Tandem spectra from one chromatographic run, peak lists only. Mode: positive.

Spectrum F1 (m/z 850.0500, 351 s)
m/z Height
807.9982 100
808.9993 27
850.0405 27
675.9796 14
246.9195 11
583.9771 7
185.9496 6
248.9187 5
319.9306 5
431.9509 5
563.9720 5
288.0022 5
123.0175 4
193.9912 4
175.9908 4
208.9240 4
84.0225 4
254.9812 4
339.9216 4
493.9551 4
541.9658 4
769.5026 4

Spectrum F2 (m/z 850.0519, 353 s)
m/z Height
808.0012 100
245.9357 15
675.9806 14
809.0037 14
250.9096 6
320.9101 5
635.9773 5
451.9563 5
165.9448 5
563.9684 5
183.9562 4
212.9137 4
319.9391 4
255.9572 4
184.8840 3
247.9486 3
277.9657 3
543.9696 3
167.9391 3
244.9201 3
80.9505 3
503.9238 3

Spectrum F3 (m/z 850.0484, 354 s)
m/z Height
808.0046 100
850.0565 13
808.9997 12
675.9808 7
245.9331 5
246.9196 4
543.9622 3
175.9697 3

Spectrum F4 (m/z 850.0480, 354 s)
m/z Height
808.0032 100
245.9363 18
808.9927 13
850.0558 11
563.9623 6
675.9752 6
243.9433 4
246.9202 4
319.9457 4
241.9374 3
360.9226 3
543.9651 3
297.9303 3

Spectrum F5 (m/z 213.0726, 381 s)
m/z Height
213.0733 100
177.1674 22
189.9950 10

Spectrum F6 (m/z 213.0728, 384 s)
m/z Height
213.0704 100
196.1330 25
131.0308 23

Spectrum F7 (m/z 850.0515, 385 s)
m/z Height
807.9998 100
850.0436 20
809.0018 14
675.9786 8
563.9658 8
693.9906 5
807.8676 4
299.9346 4
523.9486 4
328.9689 4
245.9364 4
246.9289 3
243.9417 3
255.9704 3

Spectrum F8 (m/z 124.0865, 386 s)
m/z Height
124.0865 100
115.7912 4

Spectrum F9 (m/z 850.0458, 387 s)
m/z Height
807.9981 100
808.9982 14
850.0564 11
675.9802 8
245.9429 6
563.9622 5
243.9487 5
87.0459 4
228.9148 4
131.0902 3

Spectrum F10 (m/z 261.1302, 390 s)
m/z Height
261.1289 100
259.1143 14
192.1566 6
201.1420 4
221.1026 4
225.0330 3
130.0875 3
176.1129 3
199.1678 3
235.8879 3
174.1373 3
206.1818 3

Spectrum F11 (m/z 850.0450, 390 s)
m/z Height
807.9937 100
850.0449 16
808.9970 16
809.9984 7
563.9670 7
246.9254 7
655.9701 7
675.9802 5
155.9826 5
245.9371 4
695.9796 4
236.9599 3
451.9632 3
635.9703 3
655.8114 3

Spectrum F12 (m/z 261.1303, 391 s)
m/z Height
261.1303 100
259.1151 11
136.0402 4
227.8923 4
236.8912 4
158.0880 3
215.0890 3

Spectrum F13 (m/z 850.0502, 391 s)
m/z Height
807.9966 100
245.9358 28
808.9986 18
675.9763 16
850.0433 13
246.9196 10
243.9443 7
210.9183 7
230.9235 7
335.9530 6
543.9551 6
451.9385 6
227.9243 5
229.9548 5
319.9271 5
563.9669 5
635.9708 5
155.0002 5
164.9563 5
655.9811 5
693.9778 5
763.4907 5

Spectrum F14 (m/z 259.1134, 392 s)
m/z Height
259.1149 100
177.1633 4
257.2496 4
257.1017 3
205.1230 3
128.0616 3
148.0887 3
183.0666 2
234.9355 2
81.0710 1

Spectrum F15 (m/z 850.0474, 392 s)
m/z Height
808.0002 100
245.9362 17
675.9774 14
809.0015 13
175.9863 9
247.9305 6
232.9173 6
850.0366 6
411.9432 6
183.9502 4
185.9503 4
693.9850 4
228.9326 4
348.9734 4
243.9356 4
471.9509 4
246.9140 4
465.9626 3
273.1030 3
655.9970 3
656.0414 3

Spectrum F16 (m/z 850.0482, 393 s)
m/z Height
807.9986 100
809.0026 19
243.9452 15
675.9807 15
182.9709 10
245.9373 9
850.0406 8
563.9786 7
227.9273 7
810.0032 7
319.9309 7
228.9100 6
266.9300 6
246.9218 6
149.9436 6
320.9174 6
248.9217 5
256.1711 5
228.9381 5
297.9413 5
299.9361 5
153.0064 5

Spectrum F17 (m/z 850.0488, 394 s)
m/z Height
808.0012 100
809.0063 26
850.0469 13
675.9717 9
232.9162 7
563.9756 5
246.9185 5
543.9518 5
245.9356 4
248.9150 4
693.9824 4
655.9813 4
541.9861 4
236.9618 3
182.9681 3
175.9926 3
299.9308 3
351.9563 3

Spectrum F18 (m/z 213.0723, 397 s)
m/z Height
213.0735 100
133.0885 24
128.9626 24
186.1036 9

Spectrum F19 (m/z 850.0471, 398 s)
m/z Height
808.0002 100
850.0533 17
809.0126 14
675.9707 10
245.9328 9
563.9674 8
227.9268 7
243.9390 6
359.9496 6
182.9693 5
655.9795 5
583.9659 5
271.9299 5
206.0061 4
237.9695 4
543.9470 4
693.9891 4
265.9510 4
249.9036 4
676.9640 4
431.9404 3
299.9256 3

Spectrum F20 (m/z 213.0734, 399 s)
m/z Height
213.0697 100
159.0911 10
170.0828 8

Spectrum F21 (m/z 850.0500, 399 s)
m/z Height
807.9995 100
809.0039 20
245.9350 18
246.9222 9
243.9460 8
675.9697 7
693.9990 7
359.9424 6
212.9171 6
319.9261 5
299.9250 5
808.9257 4
543.9547 4
236.2406 4
655.9745 4
232.9335 4
114.9901 3
175.9745 3
155.9806 3
175.9919 3
254.9756 3
695.9809 3

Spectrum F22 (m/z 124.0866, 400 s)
m/z Height
124.0857 100
107.0606 11

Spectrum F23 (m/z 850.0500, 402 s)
m/z Height
808.0043 100
808.9975 17
675.9861 11
245.9341 11
247.9340 9
850.0533 9
243.9400 5
543.9601 5
155.9809 5
431.9496 4
635.9713 4
254.9748 4
501.9734 4
236.9580 4
810.0190 4
319.9320 3
250.9129 3
175.9864 3
248.9167 3

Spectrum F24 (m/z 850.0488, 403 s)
m/z Height
808.0026 100
809.0065 19
850.0489 13
245.9345 8
359.9493 8
247.9364 5
183.9531 5
320.9240 5
675.9758 5
315.9430 4
248.9211 4
212.9152 4
563.9655 4
185.9507 4
175.9861 4
246.9199 4
218.9581 4
135.0845 4
299.2634 4
693.9872 4
523.9309 3
249.8947 3

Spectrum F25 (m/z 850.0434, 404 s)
m/z Height
808.0012 100
850.0405 21
245.9350 11
808.9968 10
246.9223 9
237.9642 7
243.9418 6
809.0493 6
299.9300 6
583.9818 5
675.9866 5
693.9601 5
431.9497 5
543.9650 5
228.9099 5
655.9749 5
807.9161 5
185.9515 4
359.9642 4
554.0135 4
227.9134 4
234.9604 4

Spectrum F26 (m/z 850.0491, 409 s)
m/z Height
808.0016 100
808.9986 18
850.0476 14
245.9382 7
299.9255 6
675.9769 6
246.9213 5
809.9962 3
320.9117 3

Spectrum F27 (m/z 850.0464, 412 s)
m/z Height
808.0024 100
850.0469 19
809.0056 15
246.9146 7
635.9639 6
243.9445 6
256.9647 5
563.9659 5
655.9762 5
543.9580 5
247.9359 5
319.9297 5
227.9221 5
675.9921 5
245.9368 4
408.7762 4
471.9473 4
451.9630 4
185.9500 4
208.9643 3
183.9551 3
514.6998 3

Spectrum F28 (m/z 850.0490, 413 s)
m/z Height
807.9974 100
808.9995 23
245.9350 20
675.9822 15
850.0439 15
563.9685 12
246.9180 7
299.9298 7
232.9190 6
117.0926 6
227.9290 6
254.9675 5
315.9515 5
266.9271 4
328.9632 4
247.9322 4
182.9646 4
320.2520 4
409.9481 4
93.0087 4
806.9576 4
238.9584 4

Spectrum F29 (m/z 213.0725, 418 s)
m/z Height
213.0715 100
174.1430 23
152.1159 20

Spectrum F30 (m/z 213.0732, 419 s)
m/z Height
213.0706 100
198.0803 18
210.1888 17
105.0364 10
195.1187 9

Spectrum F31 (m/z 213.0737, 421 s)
m/z Height
213.0718 100
167.0407 13
195.1214 9

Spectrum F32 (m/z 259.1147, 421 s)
m/z Height
259.1142 100
164.9068 5
200.0850 5
257.3104 5
143.9532 5
252.9521 4
133.0491 4
257.1021 4
257.2454 3

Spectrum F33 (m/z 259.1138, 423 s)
m/z Height
259.1149 100
257.0961 6
252.9498 6
151.1058 4
257.1330 3

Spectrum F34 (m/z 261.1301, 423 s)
m/z Height
261.1299 100
199.1711 7
259.1064 4
254.8905 2

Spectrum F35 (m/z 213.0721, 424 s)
m/z Height
213.0710 100
157.0751 16
195.1434 13
182.0952 11
167.0407 8

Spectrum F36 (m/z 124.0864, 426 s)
m/z Height
124.0862 100
92.0362 4

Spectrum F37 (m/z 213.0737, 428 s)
m/z Height
91.0533 100

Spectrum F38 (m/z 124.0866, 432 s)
m/z Height
124.0862 100
123.0912 12
123.0685 2

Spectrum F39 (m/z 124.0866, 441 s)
m/z Height
124.0876 100
83.0611 6

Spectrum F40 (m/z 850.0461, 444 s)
m/z Height
808.0032 100
675.9772 13
809.0045 12
245.9373 12
248.9171 6
543.9647 5
563.9736 5
317.9395 5
227.9257 5
451.9600 5
243.9390 4
246.9236 4
656.9653 4
818.1153 4
848.5049 4
676.9907 3
232.9202 3
693.9835 3
244.9242 3

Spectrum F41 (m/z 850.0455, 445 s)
m/z Height
808.0012 100
808.9997 20
850.0480 13
675.9789 9
245.9340 8
243.9472 5
809.9942 4
807.8679 4
388.9861 3
284.8136 3

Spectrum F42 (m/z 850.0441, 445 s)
m/z Height
807.9995 100
809.0066 22
850.0508 20
245.9340 9
675.9798 7
246.9208 5
810.0019 4
248.9155 4

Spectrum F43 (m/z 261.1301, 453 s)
m/z Height
261.1291 100
259.1151 9
259.1842 3
152.1127 2
218.8660 2
259.2186 2
259.0444 1

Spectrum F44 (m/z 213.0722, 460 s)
m/z Height
213.0728 100
195.1188 11
81.0705 6

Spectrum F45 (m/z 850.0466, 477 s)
m/z Height
808.0041 100
809.0061 16
245.9355 12
243.9390 7
850.0559 6
675.9734 5
246.9229 5
236.9606 4
175.9866 4
809.9968 3

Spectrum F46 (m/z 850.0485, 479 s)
m/z Height
807.9987 100
245.9373 21
246.9217 17
809.0052 16
675.9792 12
248.9147 9
850.0389 8
243.9429 8
319.9294 6
244.9249 6
254.9743 6
451.9560 5
693.9884 5
212.9135 5
250.9071 5
173.9955 5
431.9439 5
676.9792 5
807.8964 5
227.9308 5
247.9349 4
359.9496 4

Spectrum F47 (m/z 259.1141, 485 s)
m/z Height
259.1137 100
160.0923 3
214.1359 3
131.0581 3
198.1416 3

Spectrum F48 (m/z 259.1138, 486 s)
m/z Height
259.1129 100
222.1797 3
241.1596 3
240.2657 3
222.1131 3
215.1554 3
257.2496 3
161.0830 2
135.0919 2
217.1223 1

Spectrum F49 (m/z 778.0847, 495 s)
m/z Height
693.9902 100
736.0402 22
243.9390 20
694.9922 10
317.9352 10
449.9570 9
223.9389 7
561.9730 7
87.0467 7
148.9820 6
737.0414 6
246.9191 6
177.0009 6
220.8892 6
336.9379 6
245.9342 6
339.9405 5
450.3757 5
230.0135 5
236.9849 5
694.2029 5
464.7047 5

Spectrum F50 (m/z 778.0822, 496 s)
m/z Height
693.9890 100
736.0374 24
449.9562 13
778.0859 13
243.9445 11
151.0071 11
246.9121 10
315.9448 10
541.9691 9
693.8735 8
191.9026 7
601.3698 6
429.9551 6
694.9956 6
561.9745 6
229.0823 6
241.9405 6
317.9438 5
475.2864 5
485.6991 5
161.9828 5
242.2803 5

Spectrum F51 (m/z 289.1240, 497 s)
m/z Height
289.1255 100
227.2018 38
287.1078 17
226.2410 17
95.0494 10
166.0923 9
228.2074 8
241.0990 4

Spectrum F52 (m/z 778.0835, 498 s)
m/z Height
693.9943 100
736.0449 35
243.9411 15
694.9969 15
579.9874 6
561.9752 5
246.9212 5
778.0804 5
340.8067 5
315.9408 5
737.0613 5
297.9250 4
183.9499 4
191.1918 3
105.0325 3
174.1199 3
355.2849 3
316.9164 3
317.9426 3
735.9741 3
245.9348 3
175.9826 3

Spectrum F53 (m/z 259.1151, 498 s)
m/z Height
259.1132 100
240.2598 5
155.1445 3
219.1025 2
257.1027 2
241.1078 1

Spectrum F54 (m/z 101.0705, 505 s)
m/z Height
101.0698 100
100.0762 25
101.1088 7

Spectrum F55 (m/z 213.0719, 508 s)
m/z Height
213.0732 100
137.0985 12

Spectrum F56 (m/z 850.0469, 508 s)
m/z Height
808.0012 100
809.0100 18
245.9354 11
850.0469 11
675.9834 9
246.9199 6
212.9139 5
543.9609 4
563.9701 4
243.9429 4
583.9659 4
228.9084 3

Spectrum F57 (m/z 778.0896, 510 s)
m/z Height
693.9887 100
736.0410 35
243.9391 24
694.9879 23
449.9551 11
561.9656 9
541.9575 8
177.1190 7
225.9328 7
737.0427 7
245.9395 6
778.0855 6
246.9275 6
87.0406 6
183.9495 6
262.9383 5
447.9591 5
123.1215 5
162.9116 5
215.9566 5
297.9021 5
340.8074 5

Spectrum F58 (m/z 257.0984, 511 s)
m/z Height
257.1021 100
214.0970 14
240.2284 10
165.1019 9
211.1219 9
88.0758 8
176.0554 8
135.0894 5

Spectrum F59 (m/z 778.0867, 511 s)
m/z Height
693.9926 100
736.0367 34
694.9885 25
243.9362 16
561.9677 15
778.0828 12
737.0438 10
579.9904 10
694.9374 8
317.9261 7
233.9767 6
327.9646 6
101.0992 6
244.9213 5
258.0029 5
388.4771 5
696.0191 5
512.2106 4
738.0502 4
133.0877 4
162.9643 4
257.9207 4

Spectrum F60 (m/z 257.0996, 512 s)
m/z Height
257.0995 100
188.0828 9
165.1197 9
126.0573 8
167.1392 7
240.1482 6
193.1961 6

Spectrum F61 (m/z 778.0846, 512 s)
m/z Height
693.9925 100
736.0349 29
694.9950 17
561.9675 14
245.9365 13
243.9409 11
182.9676 9
190.9017 7
737.0425 7
735.3725 7
171.0124 6
220.9650 6
357.9422 6
706.4490 6
775.5098 6
255.1513 5
122.9893 5
541.9584 5
241.9478 5
675.4492 5
117.0901 5
310.3109 5

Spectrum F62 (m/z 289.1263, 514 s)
m/z Height
289.1256 100
287.1094 18
166.1089 16
227.2065 14
228.1999 14
184.9893 12
131.0636 11
116.0720 10
287.1501 9
138.0862 8
230.0062 5

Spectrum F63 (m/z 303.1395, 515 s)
m/z Height
303.1415 100
301.1187 11
284.9733 10
224.8900 10
84.0897 7
163.9026 7
107.0289 6
280.8431 5
258.0972 5
203.0505 4
284.8094 4
145.0948 4

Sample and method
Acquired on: maXis
Run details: run type: blank
Title: AMG 500 09202016
Tags: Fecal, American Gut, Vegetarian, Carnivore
